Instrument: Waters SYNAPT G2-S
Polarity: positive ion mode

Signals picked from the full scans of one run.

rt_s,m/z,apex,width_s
197,221.155,1.3e3,45
201,401.115,3.5e3,33
201,295.094,3.5e3,28
201,337.162,2.7e3,20
201,287.146,2.4e3,20
201,293.173,2.0e3,32
201,429.116,1.7e3,17
201,416.076,1.7e3,28
201,297.167,1.3e3,45
201,207.068,1.3e3,28
201,175.148,9.5e2,61
201,285.075,6.4e2,37
201,501.174,6.4e2,25
201,303.075,5.6e2,28
206,253.180,3.3e3,20
206,269.136,2.4e3,28
206,452.195,2.1e3,28
206,229.141,1.1e3,35
209,305.136,3.6e3,32
209,407.095,3.2e3,24
209,209.079,3.0e3,17
209,330.136,2.6e3,20
209,315.131,1.9e3,20
209,203.108,1.9e3,62
209,125.097,1.8e3,17
209,231.062,1.3e3,17
209,277.142,1.1e3,139
214,321.095,3.8e3,17
214,149.060,3.6e3,21
214,307.152,2.9e3,17
214,365.119,2.6e3,17
214,309.167,2.5e3,17
214,321.167,2.3e3,17
214,427.230,1.4e3,25
214,372.146,1.1e3,62
214,267.157,1.1e3,49
214,467.183,5.2e2,45
214,110.976,4.9e2,45
217,326.196,3.3e3,32
217,394.197,3.2e3,28
217,137.096,2.6e3,20
217,355.172,2.4e3,28
217,401.141,2.2e3,28
217,179.071,1.7e3,24
217,259.097,1.1e3,32
217,341.156,8.4e2,45
222,231.101,3.8e3,15
222,505.129,1.8e3,17
222,477.135,1.8e3,28
222,255.120,1.8e3,15
222,173.079,9.9e2,94
222,491.163,9.6e2,32
222,147.045,9.4e2,17
222,114.971,6.1e2,45
226,223.096,3.8e3,17
226,189.091,2.6e3,20
226,167.107,2.0e3,20
226,229.082,1.3e3,24
226,152.986,6.1e2,40
226,319.154,6.1e2,28
226,214.986,5.0e2,32
229,421.110,2.2e3,12
229,411.128,8.3e2,33
229,177.092,8.1e2,44
229,245.080,7.9e2,25
229,171.081,4.5e2,33
234,423.126,3.3e3,35
234,191.144,2.4e3,20
234,368.207,2.0e3,12
234,362.164,9.3e2,45
237,247.094,1.6e3,28
237,343.127,7.6e2,28
237,125.987,6.5e2,65
237,177.055,4.5e2,28
242,140.069,2.1e3,183
242,431.127,1.4e3,37
242,331.115,1.4e3,33
242,237.149,8.1e2,70
242,281.069,7.9e2,25
242,325.162,6.6e2,32
246,133.065,3.9e3,20
246,511.169,3.9e3,20
246,271.152,2.8e3,13
246,523.252,2.2e3,32
246,182.058,1.5e3,20
246,263.127,1.2e3,24
246,563.247,1.0e3,25
246,424.130,9.4e2,32
246,465.136,9.2e2,32
246,245.117,9.2e2,49
250,473.199,3.9e3,20
250,281.100,3.8e3,17
250,457.205,3.5e3,15
250,221.115,2.2e3,15
250,204.087,2.0e3,12
250,469.168,1.2e3,29
254,237.110,2.3e3,32
254,414.269,8.2e2,110
254,427.160,6.9e2,42
254,217.104,4.8e2,105
